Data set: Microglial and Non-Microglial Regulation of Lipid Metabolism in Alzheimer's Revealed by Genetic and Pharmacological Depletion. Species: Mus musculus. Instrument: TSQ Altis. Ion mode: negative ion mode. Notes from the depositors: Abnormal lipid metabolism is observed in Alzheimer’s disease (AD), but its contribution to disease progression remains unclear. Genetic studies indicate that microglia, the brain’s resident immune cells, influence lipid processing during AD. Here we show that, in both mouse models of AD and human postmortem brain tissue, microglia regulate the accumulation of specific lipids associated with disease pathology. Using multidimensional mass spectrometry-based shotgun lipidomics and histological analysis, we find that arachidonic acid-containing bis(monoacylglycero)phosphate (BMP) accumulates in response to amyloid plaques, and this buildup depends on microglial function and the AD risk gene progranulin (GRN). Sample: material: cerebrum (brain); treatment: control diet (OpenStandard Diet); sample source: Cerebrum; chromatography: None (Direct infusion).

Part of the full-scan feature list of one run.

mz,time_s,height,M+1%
706.5,25,4.5e4,-
984.8,25,4.0e4,-
951.7,25,3.6e4,-
992.6,25,3.5e4,90
979.2,25,3.3e4,-
931.6,25,3.2e4,-
974.5,25,2.3e4,-
627.1,26,8.6e4,-
735.8,26,7.8e4,-
703.0,26,7.5e4,70
816.2,26,7.3e4,-
659.6,26,7.3e4,-
615.8,26,7.0e4,-
731.3,26,6.9e4,-
778.8,26,6.4e4,-
648.2,26,6.4e4,-
704.7,26,6.4e4,-
810.0,26,6.3e4,-
697.2,26,6.3e4,-
771.7,26,6.2e4,-
759.8,26,6.0e4,-
637.8,26,5.9e4,-
861.8,26,5.8e4,-
646.5,26,5.8e4,-
770.0,26,5.8e4,-
745.9,26,5.7e4,-
781.3,26,5.7e4,-
676.8,26,5.7e4,-
860.6,26,5.5e4,-
641.8,26,5.4e4,-
672.6,26,5.2e4,-
923.5,26,4.9e4,-
640.6,26,4.8e4,-
843.7,26,4.6e4,-
867.4,26,3.7e4,-
933.4,26,3.4e4,-
908.6,26,3.3e4,-
990.6,26,2.9e4,-
997.6,26,2.2e4,-
736.7,26,8.7e4,-
740.5,26,7.3e4,-
785.6,26,7.3e4,-
852.3,26,7.1e4,-
689.7,26,6.9e4,-
635.9,26,6.6e4,-
665.7,26,6.6e4,-
762.9,26,6.5e4,-
821.1,26,6.2e4,-
682.7,26,6.0e4,-
628.1,26,5.9e4,-
642.5,26,5.8e4,-
866.7,26,5.5e4,-
735.4,26,5.4e4,-
643.5,26,5.4e4,-
607.8,26,5.4e4,-
640.1,26,5.0e4,-
952.6,26,4.8e4,-
964.3,26,4.7e4,-
918.3,26,4.7e4,-
987.4,26,4.6e4,-
919.4,26,4.3e4,-
851.9,26,4.3e4,-
966.6,26,4.1e4,84
870.2,26,4.0e4,77
912.5,26,3.9e4,-
982.9,26,3.9e4,-
830.8,26,3.7e4,-
980.1,26,3.6e4,-
939.5,26,3.6e4,-
945.0,26,3.6e4,-
932.6,26,3.2e4,-
961.5,26,3.1e4,-
972.9,26,2.9e4,-
946.3,26,2.7e4,-
601.5,27,7.0e4,-
668.4,27,6.4e4,-
699.8,27,6.3e4,-
625.0,27,6.2e4,-
650.6,27,6.0e4,-
741.8,27,5.8e4,-
697.9,27,5.8e4,-
873.7,27,5.5e4,62
720.1,27,5.5e4,-
892.4,27,4.9e4,68
914.4,27,4.8e4,-
927.7,27,4.3e4,-
948.4,27,4.0e4,-
969.2,27,3.9e4,-
910.4,27,3.9e4,-
874.4,27,3.8e4,-
877.2,27,3.5e4,-
820.2,28,6.9e4,-
772.9,28,6.5e4,-
657.0,28,6.1e4,-
725.2,28,6.0e4,-
712.1,28,5.7e4,-
611.5,28,5.2e4,-
645.9,28,4.9e4,-
603.3,28,4.7e4,-
904.3,28,4.7e4,-
